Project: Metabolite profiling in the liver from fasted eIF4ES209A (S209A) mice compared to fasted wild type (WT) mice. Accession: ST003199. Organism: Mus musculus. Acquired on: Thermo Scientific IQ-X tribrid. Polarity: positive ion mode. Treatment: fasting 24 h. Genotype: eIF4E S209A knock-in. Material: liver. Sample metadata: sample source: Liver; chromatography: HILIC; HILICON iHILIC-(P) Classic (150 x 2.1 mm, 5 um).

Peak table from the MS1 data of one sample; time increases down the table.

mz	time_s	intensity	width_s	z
186.129	271	6.5e4	33	-
360.202	271	4.2e4	9	-
212.080	271	3.8e4	19	-
270.113	271	3.1e4	11	-
239.139	273	1.5e5	31	-
241.155	273	1.5e5	36	1
194.118	273	1.3e5	36	-
365.208	273	1.3e5	33	1
212.086	273	1.0e5	37	-
214.100	273	9.9e4	39	-
298.115	273	9.1e4	9	-
310.202	273	6.4e4	37	-
383.219	273	6.3e4	36	-
246.170	273	4.0e4	11	-
301.140	273	3.7e4	8	-
304.101	273	3.5e4	6	-
414.178	273	3.3e4	8	-
196.080	273	3.1e4	25	-
271.140	273	3.0e4	9	-
350.186	273	2.7e4	12	-
200.237	273	2.5e4	19	-
428.207	273	2.5e4	20	-
319.140	274	2.6e5	9	1
351.177	274	2.3e5	9	1
120.066	274	1.8e5	22	-
400.245	274	1.0e5	36	1
215.103	274	8.1e4	11	-
265.085	274	7.7e4	12	-
108.048	274	7.3e4	9	-
304.151	274	7.1e4	9	-
231.134	274	5.6e4	11	-
254.111	274	3.8e4	8	-
373.159	274	3.6e4	8	-
126.077	274	3.6e4	17	-
635.793	274	2.9e4	14	-
402.191	274	2.6e4	6	-
244.118	274	2.6e4	31	-
180.087	274	2.6e4	23	-
251.054	274	2.4e4	22	-
232.129	276	2.7e5	9	-
173.092	276	1.7e5	11	-
128.071	276	1.2e5	14	-
212.105	276	9.5e4	37	-
250.094	276	7.6e4	37	-
154.086	276	5.7e4	23	-
286.090	276	5.5e4	9	-
598.299	276	4.4e4	13	1
155.045	276	4.4e4	17	-
193.134	276	4.3e4	34	-
220.118	276	3.7e4	28	-
252.048	276	3.1e4	23	-
495.239	276	2.7e4	11	-
405.201	276	2.5e4	27	-
362.087	277	3.4e5	11	1
269.125	277	1.0e5	9	-
264.108	277	5.7e4	9	-
333.169	277	5.5e4	20	-
146.081	277	5.3e4	17	-
274.092	277	4.4e4	9	-
342.192	277	4.3e4	20	-
274.140	277	3.2e4	16	-
292.103	277	3.1e4	6	-
318.191	277	2.8e4	23	-
143.154	277	2.4e4	34	-
114.055	279	1.3e5	16	-
212.107	279	9.7e4	37	-
199.085	279	9.3e4	8	-
156.077	279	9.1e4	13	-
130.061	279	8.3e4	23	-
152.082	279	7.8e4	9	-
257.054	279	7.4e4	9	-
573.174	279	7.4e4	9	-
202.071	279	6.6e4	9	-
409.176	279	3.8e4	9	-
216.067	279	3.1e4	17	-
164.092	279	2.9e4	8	-
324.129	279	2.6e4	9	-
185.627	280	3.2e5	37	-
253.117	280	3.1e5	11	-
241.080	280	2.5e5	9	1
110.071	280	1.7e5	11	-
270.120	280	1.5e5	9	-
180.077	280	1.3e5	8	-
254.125	280	1.1e5	11	-
198.077	280	9.2e4	11	-
198.079	280	7.3e4	8	-
323.145	280	7.1e4	11	-
174.185	280	6.8e4	17	-
195.088	280	6.7e4	25	-
198.096	280	6.6e4	9	-
184.060	280	4.9e4	9	-
315.158	280	4.6e4	20	-
215.094	280	4.5e4	37	-
212.111	280	4.4e4	39	-
201.087	280	4.3e4	11	-
297.160	280	3.6e4	37	-
288.144	280	3.6e4	14	-
117.066	280	3.2e4	31	-
332.186	280	2.7e4	33	-
200.128	282	2.8e5	14	1
